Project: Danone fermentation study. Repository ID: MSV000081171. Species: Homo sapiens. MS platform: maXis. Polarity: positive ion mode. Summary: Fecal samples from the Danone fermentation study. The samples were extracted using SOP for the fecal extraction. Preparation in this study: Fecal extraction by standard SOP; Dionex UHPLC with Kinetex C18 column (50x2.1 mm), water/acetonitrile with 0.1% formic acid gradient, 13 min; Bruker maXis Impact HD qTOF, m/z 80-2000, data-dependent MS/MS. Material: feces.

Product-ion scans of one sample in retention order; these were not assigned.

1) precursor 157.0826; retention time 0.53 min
83.0451 : 11
97.0253 : 6
97.0619 : 14
111.9597 : 12
113.0629 : 9
113.9607 : 8
132.9769 : 9
133.0420 : 15
134.9742 : 9
139.0220 : 7
139.0510 : 6
139.0739 : 6
155.0432 : 11
157.0820 : 100

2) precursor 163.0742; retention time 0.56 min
84.9762 : 6
105.0328 : 100
117.0524 : 9
117.9791 : 5
127.0432 : 9
130.0193 : 9
134.9732 : 6
138.9581 : 10
139.0492 : 7
141.0181 : 11
145.0857 : 10
151.0343 : 7
163.0733 : 79

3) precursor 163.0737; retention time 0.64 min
79.0527 : 6
95.0472 : 10
105.0323 : 40
106.0396 : 9
109.0625 : 6
110.0643 : 6
129.0224 : 9
134.0441 : 9
134.9914 : 6
139.0275 : 9
139.9818 : 5
140.0600 : 9
157.0957 : 9
158.0143 : 5
158.9979 : 8
163.0749 : 100

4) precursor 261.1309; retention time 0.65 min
81.0682 : 69
86.0886 : 56
98.0597 : 100
111.0481 : 94
113.9661 : 67
122.0687 : 58
183.0954 : 61
200.0911 : 47
201.9899 : 61
202.8451 : 86
203.2284 : 86
204.0561 : 44
204.0839 : 89
213.0095 : 94
220.0591 : 50
231.0445 : 83
243.1370 : 67
250.0628 : 75

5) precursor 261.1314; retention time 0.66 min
160.9884 : 58
179.0205 : 66
193.0186 : 58
202.0676 : 87
205.9626 : 76
207.0521 : 42
209.0755 : 55
215.0924 : 55
219.0600 : 100
237.0679 : 66
250.0661 : 47
255.0824 : 55

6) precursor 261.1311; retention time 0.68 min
95.0418 : 35
133.0184 : 24
151.1493 : 22
159.0684 : 35
167.0703 : 50
168.9657 : 38
172.9984 : 28
183.1349 : 23
187.0966 : 24
198.0195 : 26
209.0674 : 100
216.9914 : 26
219.0518 : 37
219.9825 : 20
220.0593 : 17
230.0571 : 17
233.0502 : 28
233.0666 : 43
236.8838 : 21
237.0666 : 66
239.0035 : 31
241.0356 : 29
242.0910 : 28
246.9965 : 37
259.2730 : 24

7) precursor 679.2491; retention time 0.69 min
100.0452 : 2
105.0322 : 2
199.0614 : 2
241.1116 : 2
243.0953 : 2
245.1463 : 3
263.1148 : 2
291.0899 : 3
315.1361 : 2
337.1064 : 55
338.0659 : 3
338.1013 : 4
338.9445 : 3
339.1165 : 2
354.9739 : 2
365.0322 : 2
365.1362 : 100
365.9785 : 2
366.1399 : 28
383.0997 : 2
385.1160 : 3
400.0072 : 3
424.1002 : 4
469.0417 : 2
485.9318 : 4
485.9847 : 2
486.0688 : 2
488.9810 : 2
504.4373 : 2
533.5424 : 3
548.0895 : 2
549.6521 : 3
559.5263 : 2
583.5864 : 4
617.5148 : 2
677.0125 : 2

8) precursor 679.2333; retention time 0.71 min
163.0699 : 3
209.0070 : 2
215.0223 : 2
243.0170 : 2
265.9084 : 2
309.0838 : 3
323.8814 : 2
334.0450 : 4
335.9422 : 3
337.0342 : 3
337.1028 : 51
338.0705 : 2
338.1070 : 24
355.8817 : 2
365.1366 : 100
365.7559 : 2
366.1400 : 30
366.9824 : 4
367.1354 : 4
385.0930 : 2
404.0810 : 3
411.0031 : 2
428.3245 : 2
446.2500 : 3
451.0539 : 2
455.0806 : 4
470.0477 : 3
491.0102 : 2
502.1908 : 2
513.0005 : 3
530.9208 : 2
543.1864 : 2
551.5024 : 2
597.9522 : 2
623.3096 : 2
666.4337 : 3

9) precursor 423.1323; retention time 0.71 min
95.0844 : 5
105.0372 : 6
123.0413 : 13
124.0504 : 6
127.0123 : 5
139.0377 : 48
147.0440 : 31
151.0322 : 5
152.9880 : 5
157.0807 : 5
163.0371 : 8
163.0714 : 5
165.0618 : 7
166.0637 : 7
167.0652 : 4
203.0642 : 4
223.0948 : 4
233.9915 : 5
237.0278 : 4
245.0654 : 5
253.9908 : 7
265.9817 : 4
279.0091 : 5
289.0953 : 6
290.0495 : 4
291.0855 : 100
292.0868 : 8
293.0880 : 5
308.0624 : 5
319.0655 : 4
347.8690 : 5
365.1294 : 5
367.1817 : 7
379.0906 : 7
381.9432 : 4
406.1637 : 5

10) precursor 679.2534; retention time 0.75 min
129.0478 : 3
141.0920 : 3
178.9997 : 4
221.9532 : 3
230.9303 : 3
241.0693 : 3
242.9936 : 5
243.0971 : 7
251.0850 : 3
261.0638 : 3
273.7574 : 5
316.1562 : 4
337.1035 : 67
337.8404 : 6
338.1052 : 15
339.1073 : 4
360.1760 : 2
365.0683 : 5
365.1336 : 100
366.1382 : 28
367.0426 : 4
367.1725 : 2
367.8978 : 2
399.8253 : 3
410.9124 : 2
411.0496 : 3
418.8351 : 3
424.1520 : 3
427.9613 : 3
428.9424 : 3
489.0369 : 3
498.6055 : 3
533.9044 : 2
536.5013 : 3
584.8900 : 3
600.6624 : 3

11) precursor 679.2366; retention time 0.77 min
129.0475 : 3
149.0611 : 5
163.0811 : 3
170.0209 : 4
176.0368 : 2
183.0855 : 3
223.0275 : 3
249.0388 : 3
277.0524 : 3
298.9851 : 3
313.0360 : 3
315.3936 : 5
337.0616 : 6
337.1051 : 52
338.0675 : 2
338.1106 : 21
338.9688 : 2
343.0407 : 3
344.0668 : 3
365.1357 : 100
365.2386 : 4
366.1312 : 24
367.1530 : 3
369.9491 : 3
420.9028 : 4
422.9271 : 2
434.0237 : 3
473.9436 : 5
500.0758 : 3
510.0224 : 2
523.0772 : 3
527.9902 : 3
532.8746 : 2
543.1305 : 3
578.1641 : 2
677.0320 : 3

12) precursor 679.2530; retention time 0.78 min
275.1238 : 3
285.9659 : 3
296.0294 : 2
329.0363 : 3
337.1057 : 52
338.0991 : 14
338.7172 : 3
339.0568 : 3
339.1021 : 4
348.0052 : 3
361.1950 : 2
365.0587 : 3
365.1369 : 100
366.1389 : 32
367.1371 : 7
376.8555 : 4
379.3540 : 2
400.4487 : 3
402.3831 : 2
405.4582 : 3
407.9710 : 2
467.1085 : 2
476.4073 : 2
495.0452 : 2
535.5393 : 2
543.1833 : 2
548.9329 : 2
551.0849 : 2
551.1821 : 2
554.0389 : 3
588.1020 : 3
597.9541 : 2
603.9746 : 2
613.6055 : 4
637.5503 : 2
664.3097 : 3

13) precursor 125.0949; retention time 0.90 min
79.0556 : 6
81.0680 : 6
83.0455 : 15
83.0896 : 8
84.9581 : 28
96.0577 : 9
97.0632 : 7
107.0821 : 8
112.9669 : 7
116.9722 : 5
125.0951 : 100

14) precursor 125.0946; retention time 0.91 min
81.0515 : 7
83.0390 : 9
83.0491 : 15
83.0865 : 9
84.9573 : 30
97.0570 : 10
102.9699 : 7
105.0726 : 7
107.0823 : 32
108.0845 : 8
115.9636 : 6
119.0625 : 7
120.9799 : 5
123.0234 : 7
125.0941 : 100

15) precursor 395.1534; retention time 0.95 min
109.0280 : 9
136.9321 : 7
149.0619 : 7
157.0841 : 8
160.9932 : 7
171.1144 : 6
183.1028 : 23
189.0034 : 7
198.0438 : 7
201.0336 : 7
217.0759 : 26
223.0181 : 6
231.9586 : 9
233.0778 : 100
234.0863 : 17
235.0562 : 11
235.0834 : 5
236.0584 : 6
253.9964 : 9
255.0451 : 6
281.0873 : 5
281.1307 : 6
285.0667 : 5
301.0678 : 6
315.0707 : 7
316.1099 : 11
320.1173 : 8
327.1523 : 6
337.0689 : 5
348.2091 : 7
348.8719 : 5
356.1627 : 6
359.1751 : 7
381.0819 : 9
393.1287 : 6
395.1483 : 18

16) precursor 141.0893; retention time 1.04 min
84.9473 : 10
94.0340 : 9
95.0818 : 18
97.0641 : 71
97.9663 : 27
100.0366 : 12
107.0848 : 35
111.9657 : 15
113.9620 : 27
115.0061 : 12
116.0001 : 11
118.0443 : 100
123.0801 : 31
125.0252 : 13
125.0932 : 10
127.0507 : 72
130.0551 : 14
131.9683 : 12
141.0921 : 22

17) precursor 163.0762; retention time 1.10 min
93.0196 : 10
95.0504 : 7
103.0149 : 7
105.0313 : 58
110.9674 : 7
122.0198 : 5
123.0861 : 7
130.0773 : 8
134.0454 : 6
140.9783 : 8
163.0736 : 100

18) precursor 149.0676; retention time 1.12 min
81.0692 : 9
99.0053 : 10
104.9997 : 10
105.0315 : 100
121.0236 : 9
126.0459 : 6
138.0417 : 9
138.9882 : 5

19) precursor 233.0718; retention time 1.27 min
105.0157 : 25
105.0319 : 100
115.0036 : 20
149.0154 : 15
179.0087 : 29
179.1064 : 16
180.9508 : 18
188.0940 : 16
194.0989 : 25
195.0247 : 25
197.0143 : 19
199.0346 : 17
205.0743 : 20
215.0157 : 16
221.0379 : 21

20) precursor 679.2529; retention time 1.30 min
123.0421 : 2
167.1411 : 3
216.0369 : 4
243.0403 : 3
243.0993 : 2
249.1607 : 2
250.9444 : 4
255.0625 : 4
330.9308 : 3
337.0657 : 4
337.1046 : 64
337.7514 : 2
338.1058 : 13
339.1068 : 5
340.9085 : 2
362.1582 : 3
365.0825 : 5
365.1349 : 100
366.1379 : 33
367.1410 : 7
373.0785 : 2
388.9485 : 3
425.9696 : 2
442.6930 : 3
506.9424 : 3
521.6941 : 2
545.0100 : 2
545.1218 : 3
590.6465 : 3
590.9893 : 3
597.7612 : 2
614.6815 : 4
635.6575 : 2
637.5179 : 2
639.9987 : 2
662.6801 : 2

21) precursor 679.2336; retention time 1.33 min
197.0447 : 2
229.9861 : 2
243.0933 : 4
253.0986 : 3
256.9490 : 3
259.0278 : 4
292.0781 : 2
318.9362 : 2
337.0596 : 2
337.1051 : 60
338.1046 : 16
339.1044 : 2
340.8732 : 2
341.3149 : 3
349.0749 : 4
365.1344 : 100
366.1378 : 32
367.1443 : 6
368.8521 : 2
370.2975 : 3
373.0836 : 4
405.9054 : 2
446.6714 : 3
446.7462 : 4
479.9868 : 3
484.9626 : 2
514.9523 : 3
526.9698 : 3
528.9662 : 2
562.1979 : 3
587.4689 : 2
593.6786 : 2
610.3027 : 2
635.1512 : 2
651.1357 : 2
659.1767 : 2

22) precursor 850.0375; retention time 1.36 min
185.9502 : 9
246.9174 : 18
262.9240 : 7
267.0100 : 9
277.0053 : 8
299.7622 : 12
307.9321 : 10
312.9866 : 9
328.3509 : 7
350.0995 : 7
371.0787 : 7
402.8650 : 7
409.9386 : 7
411.9424 : 7
427.9916 : 7
434.0935 : 9
440.9748 : 7
446.0353 : 10
453.0945 : 7
478.8840 : 12
512.6232 : 8
520.1187 : 8
520.3994 : 12
527.9658 : 7
529.6349 : 11
556.8878 : 7
558.9900 : 8
586.9330 : 7
593.9716 : 8
599.1319 : 8
627.4402 : 7
637.0487 : 9
659.9293 : 8
688.9550 : 9
691.1752 : 10
807.9982 : 100

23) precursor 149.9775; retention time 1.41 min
99.0012 : 8
102.9723 : 7
105.0305 : 100
106.0349 : 10
122.0162 : 17
140.9461 : 9
146.0305 : 9
147.0504 : 15
149.9775 : 84

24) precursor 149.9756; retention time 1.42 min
105.0322 : 100
106.0358 : 17
115.0082 : 7
128.0236 : 11
137.0360 : 9
149.9761 : 29

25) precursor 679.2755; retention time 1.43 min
109.0267 : 2
139.0378 : 3
222.9922 : 2
245.9463 : 3
285.0652 : 3
292.9223 : 2
295.0807 : 2
337.1016 : 78
338.1054 : 13
339.1012 : 2
352.0940 : 3
353.1642 : 2
363.2583 : 2
364.2077 : 2
365.1369 : 100
365.9758 : 2
366.1384 : 26
367.0277 : 2
367.1420 : 5
367.9311 : 3
394.1282 : 2
408.0168 : 3
429.1325 : 2
440.2120 : 2
451.0181 : 2
475.7112 : 2
488.9503 : 2
528.8774 : 3
541.9274 : 2
565.1541 : 2
573.8575 : 2
574.5121 : 4
590.9197 : 2
601.7795 : 2
635.1852 : 2
662.1904 : 2

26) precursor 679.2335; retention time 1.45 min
143.1030 : 2
159.0088 : 2
165.0555 : 2
211.0145 : 2
216.0248 : 2
219.1054 : 3
243.1004 : 2
267.0578 : 2
279.9941 : 2
309.0586 : 2
337.0572 : 4
337.1052 : 33
337.2269 : 2
338.1116 : 6
339.1102 : 3
354.0592 : 2
361.3369 : 2
364.1243 : 2
365.1339 : 100
365.9477 : 2
366.1418 : 29
367.1419 : 2
367.1652 : 2
394.9529 : 3
427.0794 : 2
427.9706 : 3
460.9531 : 2
461.5319 : 2
469.1358 : 2
479.1044 : 2
481.9661 : 2
494.8216 : 2
547.5292 : 2
564.5496 : 2
574.4746 : 2
638.0391 : 2

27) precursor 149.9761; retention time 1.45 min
77.0365 : 12
85.0277 : 8
95.0357 : 8
95.0471 : 10
99.0023 : 8
104.9546 : 7
105.0065 : 7
105.0328 : 100
106.0322 : 14
115.9767 : 8
122.0175 : 17
126.9753 : 9
128.0173 : 7
130.9628 : 9
132.0036 : 7
146.0299 : 10
149.9752 : 84

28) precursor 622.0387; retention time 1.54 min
123.0426 : 56
149.0621 : 54
206.9639 : 62
227.0387 : 40
243.9391 : 64
248.9063 : 56
269.9334 : 52
278.0842 : 46
281.1393 : 58
286.9008 : 44
289.9436 : 44
291.0872 : 80
292.9214 : 98
307.1418 : 44
311.1412 : 74
353.9569 : 100
362.7877 : 78
393.9782 : 66
397.9545 : 44
400.9404 : 80
409.0072 : 44
415.9575 : 64
434.9452 : 58
445.1031 : 52
483.0742 : 42
489.1695 : 48
495.9587 : 80
506.0956 : 72
510.5266 : 46
511.1476 : 40
531.9556 : 62
540.0112 : 54
558.0187 : 82
568.9473 : 50
579.5328 : 60
603.7002 : 40

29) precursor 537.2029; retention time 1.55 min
139.0335 : 4
208.0638 : 5
223.0573 : 4
225.1122 : 10
245.0714 : 4
247.9362 : 4
257.0727 : 4
257.1069 : 6
277.0532 : 3
305.0231 : 3
310.0658 : 3
311.1030 : 5
332.2950 : 4
333.0352 : 5
336.0790 : 4
337.1054 : 100
337.9580 : 5
338.1054 : 29
339.0784 : 8
339.1066 : 3
340.1055 : 4
343.1589 : 4
347.0243 : 4
365.1354 : 16
366.1346 : 3
375.0092 : 4
375.1466 : 4
381.0858 : 5
398.1101 : 4
422.0865 : 4
476.3352 : 4
498.4964 : 6
506.0102 : 3
506.9488 : 3
507.4779 : 4
527.4902 : 4

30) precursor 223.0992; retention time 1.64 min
141.0277 : 77
149.0957 : 38
157.0307 : 57
164.0641 : 100
179.0199 : 45
182.9616 : 47
205.0772 : 34
211.0239 : 55
220.0587 : 43
